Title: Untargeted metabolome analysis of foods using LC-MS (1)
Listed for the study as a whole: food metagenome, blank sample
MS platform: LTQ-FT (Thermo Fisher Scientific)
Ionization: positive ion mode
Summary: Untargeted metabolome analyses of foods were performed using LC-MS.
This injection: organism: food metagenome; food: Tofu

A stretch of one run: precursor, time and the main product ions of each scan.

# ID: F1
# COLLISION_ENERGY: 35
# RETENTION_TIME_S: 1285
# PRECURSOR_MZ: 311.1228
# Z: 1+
M/Z	Rel. Int.
135.9533	7.3
137.1297	3.5
165.0641	16.1
166.1839	21.0
167.0782	16.3
182.0123	75.9
182.9869	93.9
183.9842	100.0
295.1674	10.4
296.1768	19.8

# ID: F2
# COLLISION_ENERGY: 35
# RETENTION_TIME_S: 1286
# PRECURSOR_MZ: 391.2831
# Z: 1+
M/Z	Rel. Int.
149.0151	100.0
149.8873	63.2
167.9029	12.0
227.9011	21.3
279.0065	24.5
279.9996	34.9
289.0520	25.7
301.6783	15.5
356.2641	9.0
375.1377	7.3

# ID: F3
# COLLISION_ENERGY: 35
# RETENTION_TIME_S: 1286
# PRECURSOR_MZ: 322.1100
M/Z	Rel. Int.
157.9091	3.3
176.0467	10.7
193.0324	100.0
233.1202	7.3
277.0078	4.9
304.1721	11.9

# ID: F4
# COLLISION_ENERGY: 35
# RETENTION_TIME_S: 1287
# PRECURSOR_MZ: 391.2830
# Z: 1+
M/Z	Rel. Int.
149.0391	100.0
149.9042	41.8
167.0039	54.3
245.0458	10.5
266.0684	17.8
279.0232	56.3
279.9817	73.1
288.8762	53.4
374.4268	14.1
376.3764	18.0

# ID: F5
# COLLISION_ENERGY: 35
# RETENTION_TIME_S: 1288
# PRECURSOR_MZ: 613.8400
M/Z	Rel. Int.
311.9675	21.4
398.2056	32.8
441.2132	68.8
461.0375	22.4
462.0792	85.8
463.1533	28.8
567.0261	23.9
577.7825	66.1
595.0440	100.0
596.0696	40.1

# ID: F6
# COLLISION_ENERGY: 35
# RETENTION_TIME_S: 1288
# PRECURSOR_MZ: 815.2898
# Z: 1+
M/Z	Rel. Int.
664.9193	28.0
712.1371	100.0
722.5245	29.1
725.5860	46.8

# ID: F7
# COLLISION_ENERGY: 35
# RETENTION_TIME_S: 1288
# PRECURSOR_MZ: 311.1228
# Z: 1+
M/Z	Rel. Int.
136.0694	6.4
164.9791	14.7
166.0708	11.7
167.0904	15.3
182.0398	83.7
183.0813	66.4
184.0302	100.0
267.0396	3.4
295.2073	12.8
296.1670	17.4

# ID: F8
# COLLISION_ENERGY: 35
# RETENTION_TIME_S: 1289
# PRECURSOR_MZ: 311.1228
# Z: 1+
M/Z	Rel. Int.
136.0520	4.5
164.9552	17.3
181.9872	100.0
294.1123	8.9

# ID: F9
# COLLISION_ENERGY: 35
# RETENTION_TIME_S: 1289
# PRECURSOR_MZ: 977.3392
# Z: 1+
M/Z	Rel. Int.
310.9982	40.1
312.3532	35.1
343.6823	29.4
667.3160	38.2
668.0767	28.7
786.0381	82.4
847.0834	98.0
914.2763	72.1
951.0142	65.8
960.1044	100.0

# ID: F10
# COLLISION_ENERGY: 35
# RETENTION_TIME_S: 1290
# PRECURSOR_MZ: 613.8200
M/Z	Rel. Int.
346.4028	40.3
421.2167	42.0
432.9848	55.8
439.0073	13.0
460.6878	100.0
484.2681	48.9
514.9144	32.9
521.1418	17.8
595.2439	37.5
596.2632	29.5

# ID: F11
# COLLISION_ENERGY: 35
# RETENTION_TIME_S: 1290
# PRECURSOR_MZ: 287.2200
M/Z	Rel. Int.
198.9861	25.4
213.0354	11.1
222.9141	46.2
225.0248	37.6
225.8882	14.9
241.1584	18.3
251.0473	15.8
268.9392	87.3
270.1192	100.0
279.0512	11.4

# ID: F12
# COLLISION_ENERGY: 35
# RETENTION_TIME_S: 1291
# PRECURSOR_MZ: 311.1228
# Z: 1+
M/Z	Rel. Int.
135.9699	4.5
165.0436	16.3
181.9892	100.0
294.2007	7.9

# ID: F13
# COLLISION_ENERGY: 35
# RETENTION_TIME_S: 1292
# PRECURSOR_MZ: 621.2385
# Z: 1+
M/Z	Rel. Int.
181.9048	6.2
292.9346	3.6
311.1298	100.0
554.1828	21.6
559.3717	4.8
603.0842	3.3

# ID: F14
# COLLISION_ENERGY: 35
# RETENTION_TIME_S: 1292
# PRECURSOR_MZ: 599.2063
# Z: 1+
M/Z	Rel. Int.
311.2946	100.0
436.9558	14.4
467.0588	28.8
539.7342	33.2
560.4555	22.6
580.9957	33.1
587.8000	57.4

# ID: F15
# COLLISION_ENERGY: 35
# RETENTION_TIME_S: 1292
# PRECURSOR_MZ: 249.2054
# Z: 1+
M/Z	Rel. Int.
114.8578	23.9
117.0119	5.6
172.8468	100.0
174.8697	6.7
203.1672	8.1
231.1275	26.1

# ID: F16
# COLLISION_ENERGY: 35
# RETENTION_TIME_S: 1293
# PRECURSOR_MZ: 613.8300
M/Z	Rel. Int.
312.1640	67.2
387.3727	44.1
421.0431	69.8
443.0361	56.1
451.0670	52.4
485.1262	39.0
495.8268	37.4
570.1268	51.8
595.1873	85.6
596.5560	100.0

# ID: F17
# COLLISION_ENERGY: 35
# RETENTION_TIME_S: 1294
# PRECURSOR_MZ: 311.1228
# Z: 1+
M/Z	Rel. Int.
136.0577	5.6
164.9562	17.9
182.0233	100.0
294.1877	8.4

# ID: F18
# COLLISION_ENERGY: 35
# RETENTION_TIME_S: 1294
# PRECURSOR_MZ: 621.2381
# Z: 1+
M/Z	Rel. Int.
311.1489	100.0
362.1264	3.8
363.8153	3.9
575.1651	3.8

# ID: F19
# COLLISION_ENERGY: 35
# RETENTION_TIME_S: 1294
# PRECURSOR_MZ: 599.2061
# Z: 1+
M/Z	Rel. Int.
270.0122	28.8
311.1197	100.0
407.3953	26.2
437.2690	16.4
456.0182	14.1
492.0484	18.4
510.2361	19.5
571.3083	30.7
578.9366	35.8
581.3626	19.1

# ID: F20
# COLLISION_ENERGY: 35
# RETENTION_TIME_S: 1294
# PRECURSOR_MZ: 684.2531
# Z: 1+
M/Z	Rel. Int.
324.9464	24.2
342.8867	29.2
476.0671	18.5
487.0681	18.5
504.6837	100.0
586.1997	14.6
586.9558	20.7
601.0618	22.2
666.1271	21.8
666.7856	77.8

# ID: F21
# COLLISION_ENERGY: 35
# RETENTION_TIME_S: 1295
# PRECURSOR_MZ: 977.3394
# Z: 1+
M/Z	Rel. Int.
657.2499	100.0
879.8548	11.7

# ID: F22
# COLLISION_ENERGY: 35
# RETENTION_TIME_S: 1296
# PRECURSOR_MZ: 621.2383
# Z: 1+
M/Z	Rel. Int.
181.0593	3.5
204.0058	10.3
311.2570	100.0
423.2648	3.6
453.0305	5.0
496.9871	13.5
586.0060	5.7
603.2276	12.8

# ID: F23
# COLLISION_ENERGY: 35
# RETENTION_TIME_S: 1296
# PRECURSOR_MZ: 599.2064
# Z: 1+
M/Z	Rel. Int.
311.2001	100.0
374.9420	6.8
451.8077	6.0
463.0472	6.8
468.7053	26.7
510.2519	16.0
535.2619	9.8
537.2197	8.3
539.9627	4.7
579.3941	7.0

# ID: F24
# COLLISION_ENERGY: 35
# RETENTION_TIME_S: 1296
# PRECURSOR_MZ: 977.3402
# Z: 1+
M/Z	Rel. Int.
525.8714	100.0

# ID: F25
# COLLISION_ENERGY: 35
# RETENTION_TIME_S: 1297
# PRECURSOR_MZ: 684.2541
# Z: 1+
M/Z	Rel. Int.
323.9480	16.6
343.2101	32.7
375.2272	18.3
429.0184	100.0
486.8754	69.1
591.7084	28.8
600.1893	60.7
648.8074	65.1
667.4012	32.0

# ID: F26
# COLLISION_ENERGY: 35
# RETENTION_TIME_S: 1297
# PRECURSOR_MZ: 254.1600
M/Z	Rel. Int.
194.0950	60.3
195.0646	100.0
212.0087	5.2
220.2065	4.4
235.8220	3.2
237.1661	60.1

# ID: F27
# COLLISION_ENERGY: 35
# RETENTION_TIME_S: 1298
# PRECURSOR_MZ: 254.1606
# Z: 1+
M/Z	Rel. Int.
194.0781	65.8
195.0543	100.0
212.1625	5.9
237.1766	61.0

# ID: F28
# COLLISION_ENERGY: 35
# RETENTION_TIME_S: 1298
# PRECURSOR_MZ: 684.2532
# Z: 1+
M/Z	Rel. Int.
261.8745	14.2
341.0871	32.3
418.3626	22.4
447.7283	27.4
493.9805	41.3
504.5117	100.0
596.1183	11.9
635.0672	40.4
638.4160	14.8
666.4157	27.2

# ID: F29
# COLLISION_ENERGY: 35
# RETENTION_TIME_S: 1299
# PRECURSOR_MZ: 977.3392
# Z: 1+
M/Z	Rel. Int.
311.3568	51.4
584.5834	100.0

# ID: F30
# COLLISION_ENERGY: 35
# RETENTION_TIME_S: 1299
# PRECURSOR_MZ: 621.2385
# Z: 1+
M/Z	Rel. Int.
311.1930	80.6
312.1809	19.0
324.7961	37.2
386.1682	22.8
431.4454	21.9
540.1664	100.0
577.2462	13.0
584.3431	26.7
589.4720	28.8
596.0280	53.4

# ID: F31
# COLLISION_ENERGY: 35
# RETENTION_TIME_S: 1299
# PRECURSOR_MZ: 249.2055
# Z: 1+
M/Z	Rel. Int.
114.9414	18.5
116.8590	3.4
172.8439	100.0
174.8453	9.3
203.0737	7.7
221.0521	3.6
231.0496	15.6

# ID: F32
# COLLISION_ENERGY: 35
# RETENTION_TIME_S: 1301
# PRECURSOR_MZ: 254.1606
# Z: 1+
M/Z	Rel. Int.
194.1112	59.9
195.0549	100.0
220.1984	3.1
237.1541	51.0

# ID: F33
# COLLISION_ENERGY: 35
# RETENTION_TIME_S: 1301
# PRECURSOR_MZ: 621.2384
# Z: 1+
M/Z	Rel. Int.
182.0302	45.9
232.2486	42.9
311.2201	16.9
312.1666	100.0
319.7522	15.7
481.2485	38.1
492.2668	6.9
492.9745	9.1
524.3497	5.8
578.1099	34.8

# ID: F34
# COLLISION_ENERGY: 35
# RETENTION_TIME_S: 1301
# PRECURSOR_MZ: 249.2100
M/Z	Rel. Int.
116.9276	12.0
172.9819	100.0
174.8814	14.2
202.9875	9.8
220.8942	3.2
231.0284	14.9
240.8108	3.5

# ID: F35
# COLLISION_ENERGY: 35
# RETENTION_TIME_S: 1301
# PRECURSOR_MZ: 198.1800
M/Z	Rel. Int.
65.0853	16.0
82.9958	30.9
96.8535	100.0
99.9989	36.7
106.8699	18.1
114.0970	35.6
120.9324	64.6
135.1500	13.4
154.1053	23.7
180.0289	35.1

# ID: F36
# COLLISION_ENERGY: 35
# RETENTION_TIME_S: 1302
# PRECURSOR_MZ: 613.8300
M/Z	Rel. Int.
294.3455	27.4
337.0698	30.0
355.2595	18.0
366.1691	75.0
449.1295	64.3
462.2737	100.0
498.3493	32.8
552.3458	37.8
581.7627	20.7
595.3908	19.1

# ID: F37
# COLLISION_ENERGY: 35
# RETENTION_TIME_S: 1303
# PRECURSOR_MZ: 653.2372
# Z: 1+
M/Z	Rel. Int.
223.8045	35.4
311.2165	60.7
403.2055	9.4
490.9888	100.0
515.2880	43.3
560.9294	55.9
627.4296	50.2
634.4852	13.1

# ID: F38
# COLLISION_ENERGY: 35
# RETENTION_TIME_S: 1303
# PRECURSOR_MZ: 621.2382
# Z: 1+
M/Z	Rel. Int.
197.8964	34.8
312.2581	100.0
349.1570	28.9
502.0836	46.8
530.2284	32.6
575.7336	17.1
578.1677	36.9
587.1351	24.8
610.8344	50.7

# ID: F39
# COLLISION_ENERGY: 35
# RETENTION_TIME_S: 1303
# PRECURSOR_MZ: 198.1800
M/Z	Rel. Int.
81.0145	86.5
82.9269	92.2
96.9204	100.0
107.0201	57.9
111.0954	35.6
113.9113	46.3
120.9831	56.2
128.1395	61.6
179.9196	74.1
181.0055	39.0

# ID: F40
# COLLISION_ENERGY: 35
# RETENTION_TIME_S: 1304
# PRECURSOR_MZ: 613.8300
M/Z	Rel. Int.
202.8883	7.3
245.1246	9.1
310.9489	17.3
365.3909	14.5
489.2178	8.7
531.8881	54.8
562.0798	37.0
570.5118	11.4
574.9443	18.3
595.9587	100.0

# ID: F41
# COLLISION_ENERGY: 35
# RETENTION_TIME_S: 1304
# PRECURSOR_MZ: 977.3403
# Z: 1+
M/Z	Rel. Int.
695.3301	31.7
872.9017	80.2
935.0677	71.8
960.2021	100.0

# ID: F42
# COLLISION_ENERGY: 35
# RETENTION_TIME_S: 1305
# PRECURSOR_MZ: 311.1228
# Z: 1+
M/Z	Rel. Int.
135.9711	5.3
165.0036	15.9
166.0325	11.3
182.0458	100.0
183.0187	67.3
294.1237	7.0
295.1665	9.5

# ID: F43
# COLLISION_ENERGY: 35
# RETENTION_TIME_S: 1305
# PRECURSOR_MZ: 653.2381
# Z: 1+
M/Z	Rel. Int.
311.1502	55.7
461.0325	12.8
473.1844	11.3
479.3796	21.6
491.1906	100.0
590.0119	43.6
590.9060	12.9
635.1400	14.0
641.9958	34.1

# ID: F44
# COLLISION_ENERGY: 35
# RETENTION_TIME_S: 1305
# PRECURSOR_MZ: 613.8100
M/Z	Rel. Int.
459.5603	72.3
522.6039	78.0
532.0556	87.5
535.0695	54.6
540.0193	100.0
558.1586	84.3
591.1963	48.7
595.2126	85.1
596.2424	49.7
601.7968	76.1

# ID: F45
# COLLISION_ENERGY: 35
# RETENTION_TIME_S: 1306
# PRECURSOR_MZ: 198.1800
M/Z	Rel. Int.
82.8825	66.9
92.9221	32.3
95.0576	72.2
96.9779	100.0
106.9805	58.3
121.0694	42.6
152.0568	80.5
157.0824	48.0
163.1427	24.6
179.9550	75.0

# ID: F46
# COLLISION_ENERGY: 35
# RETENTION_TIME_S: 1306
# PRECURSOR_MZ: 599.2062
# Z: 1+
M/Z	Rel. Int.
229.2774	68.1
246.0742	42.0
295.0551	42.7
310.7983	25.0
407.9761	20.9
446.1238	40.9
453.0157	27.9
466.8763	29.5
564.0815	23.0
582.4540	100.0

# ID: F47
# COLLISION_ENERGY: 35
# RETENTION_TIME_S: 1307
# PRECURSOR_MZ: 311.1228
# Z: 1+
M/Z	Rel. Int.
135.9619	3.6
137.1015	4.8
164.9832	13.9
166.0559	18.3
182.0423	88.0
183.0955	100.0
294.2141	6.5
295.2487	11.0

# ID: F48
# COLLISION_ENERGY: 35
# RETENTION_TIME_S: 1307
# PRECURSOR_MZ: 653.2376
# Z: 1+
M/Z	Rel. Int.
311.1554	100.0
343.9249	29.4
461.2029	16.9
484.2225	11.2
491.3601	34.7
505.0769	27.4
527.4229	12.5
537.3250	16.2
560.7676	9.5
635.3146	20.8

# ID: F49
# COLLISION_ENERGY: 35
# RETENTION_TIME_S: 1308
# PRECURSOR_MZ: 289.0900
M/Z	Rel. Int.
126.9835	100.0
198.9449	5.0
242.9690	3.5
271.0732	10.3
279.9721	5.3

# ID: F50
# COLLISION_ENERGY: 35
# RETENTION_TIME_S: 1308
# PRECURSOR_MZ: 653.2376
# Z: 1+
M/Z	Rel. Int.
311.0983	10.2
312.3760	24.7
326.1620	8.4
344.4003	18.8
474.5543	39.6
478.4008	100.0
480.2568	31.5
492.1420	25.8
525.3777	23.5
592.4295	50.5

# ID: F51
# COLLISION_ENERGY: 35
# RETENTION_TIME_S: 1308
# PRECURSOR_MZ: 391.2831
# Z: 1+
M/Z	Rel. Int.
148.9283	63.9
150.1088	37.4
167.0512	66.8
168.0575	24.5
221.9506	23.3
259.2152	20.8
278.9634	76.4
280.0590	100.0
289.1396	61.8
356.2787	16.5

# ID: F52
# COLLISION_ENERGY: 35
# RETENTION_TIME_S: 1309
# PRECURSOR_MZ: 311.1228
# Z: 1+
M/Z	Rel. Int.
135.9566	4.6
137.0769	3.6
165.0007	15.2
165.9833	11.4
182.0651	100.0
183.0423	72.4
294.1745	7.5
295.1213	10.1

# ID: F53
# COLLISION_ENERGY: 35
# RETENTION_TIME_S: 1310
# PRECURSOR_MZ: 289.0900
M/Z	Rel. Int.
126.9821	100.0
202.1111	3.1
225.0886	3.8
253.1940	3.5
271.1162	16.7

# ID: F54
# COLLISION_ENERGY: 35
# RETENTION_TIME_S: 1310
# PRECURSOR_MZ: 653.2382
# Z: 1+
M/Z	Rel. Int.
312.3259	27.7
341.9603	34.4
492.3049	49.0
503.9490	42.2
556.2758	81.5
562.0688	72.8
609.8528	57.2
625.7776	100.0
634.5433	72.0

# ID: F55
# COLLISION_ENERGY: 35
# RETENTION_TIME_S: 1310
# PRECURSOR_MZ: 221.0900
M/Z	Rel. Int.
175.1233	36.6
203.0571	100.0

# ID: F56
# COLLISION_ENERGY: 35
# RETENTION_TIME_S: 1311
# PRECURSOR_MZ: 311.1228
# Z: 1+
M/Z	Rel. Int.
136.0409	8.9
165.0482	9.9
166.0130	9.3
167.0573	12.3
181.9771	73.4
182.9852	69.1
184.0550	100.0
271.8505	5.3
295.0748	12.9
296.1158	15.1

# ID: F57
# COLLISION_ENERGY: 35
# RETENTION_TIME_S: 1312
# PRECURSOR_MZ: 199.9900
M/Z	Rel. Int.
158.9454	100.0

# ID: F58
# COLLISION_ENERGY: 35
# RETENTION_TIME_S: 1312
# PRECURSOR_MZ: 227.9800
M/Z	Rel. Int.
186.8472	100.0

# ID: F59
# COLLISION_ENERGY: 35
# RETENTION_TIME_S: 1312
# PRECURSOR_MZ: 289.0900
M/Z	Rel. Int.
127.0155	100.0
171.2007	3.8
225.1057	3.6
243.1337	4.5
247.3055	3.1
248.0102	3.5
271.1496	11.1

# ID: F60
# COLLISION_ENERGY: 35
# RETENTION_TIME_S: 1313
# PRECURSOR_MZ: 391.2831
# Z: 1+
M/Z	Rel. Int.
148.9980	85.5
150.0884	33.3
166.8174	51.0
241.9515	24.6
245.2025	24.9
258.9657	27.1
279.0235	42.6
279.9020	100.0
365.6564	52.3
374.0339	56.6

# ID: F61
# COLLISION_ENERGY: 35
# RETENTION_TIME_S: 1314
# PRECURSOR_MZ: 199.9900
M/Z	Rel. Int.
158.8384	100.0

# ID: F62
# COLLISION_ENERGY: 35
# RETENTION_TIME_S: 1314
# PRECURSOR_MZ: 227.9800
M/Z	Rel. Int.
186.8479	100.0

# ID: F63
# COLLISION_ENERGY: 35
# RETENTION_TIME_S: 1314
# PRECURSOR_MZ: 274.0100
M/Z	Rel. Int.
225.8220	23.4
228.1125	47.3
232.7858	96.9
238.0186	46.2
245.9285	30.8
251.8649	27.8
255.0528	47.5
256.1329	100.0
259.1687	32.9
264.9943	55.3

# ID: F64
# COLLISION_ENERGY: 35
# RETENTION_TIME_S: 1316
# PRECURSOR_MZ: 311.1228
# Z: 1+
M/Z	Rel. Int.
136.0481	4.7
164.9649	16.0
182.0900	100.0
294.1898	7.9

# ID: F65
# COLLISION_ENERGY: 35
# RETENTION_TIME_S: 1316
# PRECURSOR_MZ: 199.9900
M/Z	Rel. Int.
158.8972	100.0
182.0932	5.4

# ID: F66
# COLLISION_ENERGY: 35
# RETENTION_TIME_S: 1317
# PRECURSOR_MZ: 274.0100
M/Z	Rel. Int.
115.1239	42.2
175.0491	69.7
185.1406	100.0
245.9162	31.9
250.9752	63.7
256.1398	48.5

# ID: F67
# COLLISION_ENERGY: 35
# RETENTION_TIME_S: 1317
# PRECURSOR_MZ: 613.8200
M/Z	Rel. Int.
250.8117	19.5
311.2933	23.0
323.2198	53.6
457.0334	20.2
492.8615	24.3
495.4130	100.0
541.5117	34.7
561.6844	46.3
572.7880	61.7
591.6219	35.3

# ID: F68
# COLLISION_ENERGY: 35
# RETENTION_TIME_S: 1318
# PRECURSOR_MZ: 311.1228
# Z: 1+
M/Z	Rel. Int.
136.0597	5.3
165.0352	19.4
182.0826	100.0
294.0864	9.3

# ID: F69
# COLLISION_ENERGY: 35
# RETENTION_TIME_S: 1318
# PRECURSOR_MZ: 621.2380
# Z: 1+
M/Z	Rel. Int.
248.0449	3.2
311.0020	100.0
447.2610	17.7
558.2628	4.7

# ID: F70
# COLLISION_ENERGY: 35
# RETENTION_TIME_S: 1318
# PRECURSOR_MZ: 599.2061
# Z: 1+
M/Z	Rel. Int.
311.1823	79.2
380.9714	47.1
391.4665	20.3
423.9697	50.9
424.7552	75.2
492.2789	30.9
510.2221	29.4
553.4275	41.5
558.0212	100.0

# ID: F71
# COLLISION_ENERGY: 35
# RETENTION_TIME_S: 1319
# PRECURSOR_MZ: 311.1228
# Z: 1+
M/Z	Rel. Int.
136.0073	5.7
165.1180	9.0
167.0634	23.4
182.1165	81.5
183.1829	58.1
184.0869	100.0
271.7636	18.3
275.8303	7.4
295.0556	4.7
296.3104	27.6

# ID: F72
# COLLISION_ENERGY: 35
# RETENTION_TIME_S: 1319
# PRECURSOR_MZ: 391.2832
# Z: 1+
M/Z	Rel. Int.
148.9715	100.0
150.0888	27.2
167.1529	21.1
189.1119	7.7
279.0409	44.7
279.9121	49.0
289.2650	23.7
303.0971	9.1
307.9919	6.9
374.1398	14.3

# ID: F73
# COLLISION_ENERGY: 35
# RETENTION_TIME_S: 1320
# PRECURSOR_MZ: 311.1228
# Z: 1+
M/Z	Rel. Int.
136.0101	4.5
165.0185	17.4
182.0668	100.0
294.1247	9.4

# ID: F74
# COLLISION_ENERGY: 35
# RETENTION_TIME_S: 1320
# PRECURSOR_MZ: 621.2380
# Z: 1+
M/Z	Rel. Int.
303.2412	8.9
311.1433	100.0
447.0669	5.1
534.1479	14.4
555.8467	5.9
557.0046	6.5
579.8984	13.0
584.9541	12.7
603.1440	11.0
605.4946	9.5

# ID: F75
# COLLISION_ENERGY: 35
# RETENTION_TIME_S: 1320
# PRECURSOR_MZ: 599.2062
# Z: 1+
M/Z	Rel. Int.
255.2606	100.0
444.9777	79.1
447.9767	42.2
449.7804	46.1
510.0744	29.9
551.0536	65.1

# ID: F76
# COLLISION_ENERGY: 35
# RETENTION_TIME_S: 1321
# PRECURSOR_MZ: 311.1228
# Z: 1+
M/Z	Rel. Int.
164.9897	16.4
166.0345	17.2
167.0451	22.6
182.0044	84.4
182.9668	79.2
184.0082	100.0
227.9792	6.4
271.9561	22.8
295.0352	18.4
296.1906	18.2

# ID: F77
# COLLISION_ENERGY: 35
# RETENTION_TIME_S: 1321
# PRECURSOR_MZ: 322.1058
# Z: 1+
M/Z	Rel. Int.
160.0695	77.5
174.8705	3.4
175.9898	7.2
193.0578	100.0
233.1958	6.1
275.8492	8.6
286.2274	4.5
304.1544	17.0

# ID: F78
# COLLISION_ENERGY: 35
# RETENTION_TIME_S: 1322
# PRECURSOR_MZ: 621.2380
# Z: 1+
M/Z	Rel. Int.
188.8130	3.4
307.2354	3.0
311.1092	100.0
396.2799	12.2
447.0491	5.3
577.0800	6.3
580.3246	4.6
602.9885	5.2
604.2931	9.1

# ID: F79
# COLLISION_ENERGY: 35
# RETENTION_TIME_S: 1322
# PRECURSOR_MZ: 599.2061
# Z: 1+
M/Z	Rel. Int.
241.1320	45.3
269.2654	48.4
311.2299	100.0
484.8715	48.3
492.2203	46.4
501.5300	87.0
511.2480	43.3
526.4039	99.7
555.1575	56.9
580.2390	58.3

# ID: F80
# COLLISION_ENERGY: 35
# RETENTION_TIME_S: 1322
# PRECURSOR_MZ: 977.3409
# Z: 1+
M/Z	Rel. Int.
354.2192	31.2
632.8127	28.2
882.6312	100.0
921.9636	51.1

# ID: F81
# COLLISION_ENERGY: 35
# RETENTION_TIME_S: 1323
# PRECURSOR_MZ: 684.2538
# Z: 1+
M/Z	Rel. Int.
472.9497	49.8
509.0329	100.0
510.3870	62.4

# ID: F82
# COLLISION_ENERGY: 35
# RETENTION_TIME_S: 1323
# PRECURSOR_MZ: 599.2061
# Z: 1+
M/Z	Rel. Int.
395.2181	37.3
482.7608	26.9
493.3719	76.6
526.3220	37.0
548.9498	83.4
558.7188	35.0
563.0633	29.8
567.2071	27.7
576.6671	100.0
590.8452	45.7

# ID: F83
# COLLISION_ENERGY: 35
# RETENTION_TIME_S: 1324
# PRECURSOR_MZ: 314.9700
M/Z	Rel. Int.
224.9007	4.7
268.8571	3.8
273.7865	100.0
291.8346	7.4
296.2892	7.3
297.0020	19.8

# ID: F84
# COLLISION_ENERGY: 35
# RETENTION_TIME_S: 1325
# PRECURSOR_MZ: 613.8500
M/Z	Rel. Int.
222.8806	14.0
462.0342	26.4
479.6616	19.0
481.3602	64.4
558.6890	95.8
568.0521	30.0
572.6918	11.7
595.2020	17.9
596.0832	100.0

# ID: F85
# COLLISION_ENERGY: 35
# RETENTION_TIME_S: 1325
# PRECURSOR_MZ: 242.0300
M/Z	Rel. Int.
177.8449	4.5
200.9378	100.0
213.9289	9.3
221.0521	5.5
222.9082	5.1
224.1988	23.8
225.2033	9.4
232.7524	3.7

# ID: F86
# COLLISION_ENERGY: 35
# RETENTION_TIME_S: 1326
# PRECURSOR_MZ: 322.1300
M/Z	Rel. Int.
131.9614	3.6
142.0250	4.8
144.0441	8.6
160.0266	100.0
193.0871	79.9
260.0839	4.4
275.9139	11.4
276.9279	4.5
304.0964	19.4

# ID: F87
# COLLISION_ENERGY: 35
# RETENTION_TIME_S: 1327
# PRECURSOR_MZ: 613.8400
M/Z	Rel. Int.
329.9859	15.9
400.4815	24.7
427.5007	15.9
440.2983	28.5
484.0863	13.3
542.3785	22.9
572.9031	18.9
577.2271	16.7
581.2094	100.0
595.8165	19.3

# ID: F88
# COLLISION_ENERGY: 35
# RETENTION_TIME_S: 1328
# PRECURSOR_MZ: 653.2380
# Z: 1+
M/Z	Rel. Int.
311.3371	21.6
491.0585	30.5
572.6544	100.0
607.8359	26.5
636.4082	7.1
644.3779	63.7

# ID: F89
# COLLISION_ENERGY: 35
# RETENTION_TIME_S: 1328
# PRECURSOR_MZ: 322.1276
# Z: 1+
M/Z	Rel. Int.
142.0499	5.0
144.0033	4.7
158.0043	3.4
160.0156	100.0
175.9752	5.8
193.1216	63.5
233.1253	3.1
275.8543	10.7
304.1143	19.5

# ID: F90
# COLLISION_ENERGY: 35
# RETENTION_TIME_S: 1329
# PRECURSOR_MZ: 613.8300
M/Z	Rel. Int.
440.1478	45.6
460.3475	26.6
481.1459	56.5
547.0345	53.9
575.0439	20.2
579.9786	100.0
582.0162	26.6
592.8608	69.8
595.1815	50.0
602.3373	66.9

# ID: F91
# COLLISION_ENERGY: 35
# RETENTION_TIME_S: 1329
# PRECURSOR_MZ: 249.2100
M/Z	Rel. Int.
117.0194	4.5
172.9040	100.0
193.2310	7.2
202.8866	19.2
220.7851	7.0
231.1036	35.5
231.8936	3.6

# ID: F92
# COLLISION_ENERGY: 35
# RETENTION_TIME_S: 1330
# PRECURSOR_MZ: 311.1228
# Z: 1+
M/Z	Rel. Int.
135.9720	5.2
164.9474	16.5
166.0443	11.0
182.0154	100.0
183.0087	64.8
294.1009	7.4
295.1681	8.5

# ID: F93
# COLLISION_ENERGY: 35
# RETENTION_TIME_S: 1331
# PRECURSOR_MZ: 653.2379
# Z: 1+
M/Z	Rel. Int.
311.2038	34.2
439.3485	57.0
478.8145	26.2
489.0190	45.4
491.0312	22.8
520.8035	30.0
616.9179	100.0
628.2195	19.8
636.1851	45.4

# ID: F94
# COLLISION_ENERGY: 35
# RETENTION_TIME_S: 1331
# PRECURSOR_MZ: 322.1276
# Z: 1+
M/Z	Rel. Int.
144.0918	5.8
160.0412	100.0
176.0582	3.7
193.0666	52.1
202.1030	5.0
256.9463	3.7
275.9873	3.9
304.1944	15.8

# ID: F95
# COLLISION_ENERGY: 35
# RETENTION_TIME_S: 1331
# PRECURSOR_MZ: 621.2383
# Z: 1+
M/Z	Rel. Int.
182.0735	33.9
311.2674	100.0
334.0114	4.3
383.3088	10.3
447.8151	17.2
449.1035	10.9
493.0646	11.0
531.8319	30.6
576.7254	10.9
608.8692	3.8

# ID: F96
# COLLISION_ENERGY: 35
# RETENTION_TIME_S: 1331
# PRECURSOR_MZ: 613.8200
M/Z	Rel. Int.
295.1240	26.6
311.9050	27.5
432.9264	37.3
515.3430	43.1
522.0790	37.4
565.6677	100.0
568.1172	25.9
591.3678	37.5
592.0593	87.2
598.8602	66.7

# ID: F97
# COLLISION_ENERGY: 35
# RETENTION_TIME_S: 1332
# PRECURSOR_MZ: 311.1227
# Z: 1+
M/Z	Rel. Int.
135.9738	4.2
136.9322	4.3
164.9782	16.2
166.0170	15.2
182.0174	84.4
183.0210	100.0
249.1102	3.3
294.0949	9.1
295.0466	14.6

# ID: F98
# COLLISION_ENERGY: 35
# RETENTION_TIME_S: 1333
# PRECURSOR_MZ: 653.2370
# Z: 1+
M/Z	Rel. Int.
311.2338	44.9
341.3321	13.3
365.1309	21.3
455.0385	24.5
460.7358	26.0
469.3260	25.0
478.9632	33.7
503.0201	15.2
615.4426	100.0
635.4627	20.6

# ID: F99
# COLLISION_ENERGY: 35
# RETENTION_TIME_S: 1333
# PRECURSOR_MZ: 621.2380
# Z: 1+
M/Z	Rel. Int.
311.1563	17.5
312.3422	76.4
419.3515	31.5
430.1189	10.6
448.2595	14.1
479.9803	59.0
567.6614	26.4
590.5801	100.0
609.5766	47.7

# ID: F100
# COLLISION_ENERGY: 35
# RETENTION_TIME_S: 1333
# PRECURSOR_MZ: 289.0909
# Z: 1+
M/Z	Rel. Int.
126.9151	100.0
186.8431	4.8
243.2779	7.6
271.0471	15.0
281.8384	11.7

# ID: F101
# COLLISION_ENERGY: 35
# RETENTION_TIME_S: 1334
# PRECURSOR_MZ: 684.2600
M/Z	Rel. Int.
218.8468	34.1
428.8546	45.5
504.7867	39.4
509.3806	100.0
555.4907	73.2
592.1840	40.5
638.2126	56.8
646.1063	61.8
654.7215	40.4
657.2256	38.3

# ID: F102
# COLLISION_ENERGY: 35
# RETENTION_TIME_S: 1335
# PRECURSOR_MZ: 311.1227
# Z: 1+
M/Z	Rel. Int.
136.0064	3.9
136.9949	5.0
164.9539	14.7
165.9810	14.8
181.9718	90.7
183.0539	100.0
294.1646	7.0
295.1344	12.4

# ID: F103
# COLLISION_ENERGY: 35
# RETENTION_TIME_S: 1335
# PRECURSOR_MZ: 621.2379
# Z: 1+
M/Z	Rel. Int.
311.2301	17.2
312.2922	100.0
349.7604	11.2
401.3493	13.9
423.0487	6.1
429.1471	17.1
498.0844	25.6
527.0895	14.6
577.8817	35.7
595.8333	76.6

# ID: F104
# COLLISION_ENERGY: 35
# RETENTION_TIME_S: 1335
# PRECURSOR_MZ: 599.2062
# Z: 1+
M/Z	Rel. Int.
310.8376	22.2
312.1011	41.8
375.1149	22.9
493.7301	58.5
525.8867	39.0
535.4789	63.7
545.0267	100.0
546.9317	26.1
552.1636	58.0
583.5246	37.2

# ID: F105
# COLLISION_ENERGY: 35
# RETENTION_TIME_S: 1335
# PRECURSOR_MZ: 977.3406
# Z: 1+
M/Z	Rel. Int.
310.9319	37.2
437.2704	10.0
635.2756	15.4
646.2957	100.0

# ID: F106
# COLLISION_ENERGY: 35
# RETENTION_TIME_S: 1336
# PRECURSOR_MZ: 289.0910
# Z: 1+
M/Z	Rel. Int.
127.0062	100.0
171.2162	6.5
190.8443	3.2
228.8334	4.0
271.2127	12.9
271.9823	4.5

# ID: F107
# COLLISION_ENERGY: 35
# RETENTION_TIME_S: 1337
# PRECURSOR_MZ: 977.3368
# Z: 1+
M/Z	Rel. Int.
582.0551	30.4
751.9543	55.4
944.8012	100.0

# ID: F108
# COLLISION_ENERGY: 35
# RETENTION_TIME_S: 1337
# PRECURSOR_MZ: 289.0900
M/Z	Rel. Int.
126.9872	100.0
171.1021	4.6
174.9750	4.6
243.0344	3.2
271.2681	4.3

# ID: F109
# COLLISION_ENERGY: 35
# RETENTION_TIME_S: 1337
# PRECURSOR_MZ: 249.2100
M/Z	Rel. Int.
100.8509	4.0
115.0117	17.4
172.9700	100.0
174.8979	10.3
177.2106	4.4
190.9917	4.2
203.0982	7.7
220.9946	9.0
231.0423	24.1

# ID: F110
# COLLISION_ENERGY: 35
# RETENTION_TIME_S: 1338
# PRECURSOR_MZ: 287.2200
M/Z	Rel. Int.
161.1434	19.1
222.8825	25.0
224.9970	74.0
244.7591	11.9
245.9375	51.4
251.1051	14.6
256.0648	9.7
268.9579	100.0
270.1683	18.8
281.9668	28.1

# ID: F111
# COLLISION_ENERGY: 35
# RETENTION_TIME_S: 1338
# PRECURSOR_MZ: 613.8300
M/Z	Rel. Int.
223.2414	54.4
299.2354	50.8
311.2924	24.6
325.3253	82.3
485.2716	100.0
553.8842	42.0
560.5668	21.4
568.0364	73.4
577.5960	31.6

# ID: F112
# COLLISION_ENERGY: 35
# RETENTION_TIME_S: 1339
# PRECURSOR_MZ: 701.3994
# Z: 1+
M/Z	Rel. Int.
312.2414	19.6
527.1213	100.0
539.4596	65.6
573.3755	15.1
619.8296	30.7
637.0400	13.4
683.1868	41.8

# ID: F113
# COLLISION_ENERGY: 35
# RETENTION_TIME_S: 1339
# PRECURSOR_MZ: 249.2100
M/Z	Rel. Int.
116.9540	6.9
173.0898	100.0
174.9780	6.3
213.1673	5.2
218.1251	3.3
219.0849	4.8
231.0696	21.5

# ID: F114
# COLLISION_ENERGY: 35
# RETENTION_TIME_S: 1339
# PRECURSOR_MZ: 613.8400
M/Z	Rel. Int.
311.0529	25.4
419.7796	31.8
485.7319	13.7
517.4758	22.9
533.3212	42.5
542.0157	100.0
543.6381	44.3
581.6989	89.0
596.1721	28.6
605.0576	51.1

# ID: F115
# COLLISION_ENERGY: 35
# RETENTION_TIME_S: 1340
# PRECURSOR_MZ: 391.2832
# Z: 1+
M/Z	Rel. Int.
149.0546	100.0
150.0116	39.2
167.0376	18.1
167.8765	18.4
265.8611	32.5
278.9338	23.2
279.9266	49.5
289.0262	36.9
354.2707	24.0
383.4100	16.4

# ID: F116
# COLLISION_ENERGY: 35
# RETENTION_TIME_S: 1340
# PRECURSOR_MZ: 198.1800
M/Z	Rel. Int.
68.9115	41.2
81.0060	21.7
83.0153	100.0
95.0506	23.8
96.9821	76.8
107.0139	45.3
121.0514	58.3
157.0660	25.1
163.1259	38.3
180.0506	56.5

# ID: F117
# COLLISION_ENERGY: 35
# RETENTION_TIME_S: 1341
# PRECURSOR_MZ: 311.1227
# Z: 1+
M/Z	Rel. Int.
136.0973	3.3
165.0670	19.1
182.0600	100.0
294.1364	9.6

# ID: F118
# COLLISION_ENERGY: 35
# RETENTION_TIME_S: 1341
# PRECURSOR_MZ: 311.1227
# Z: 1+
M/Z	Rel. Int.
135.9563	7.0
137.1323	3.6
164.9857	14.4
166.0119	12.1
167.0780	21.9
181.9665	75.2
182.9965	78.2
183.9961	100.0
295.0523	12.9
296.1893	21.2
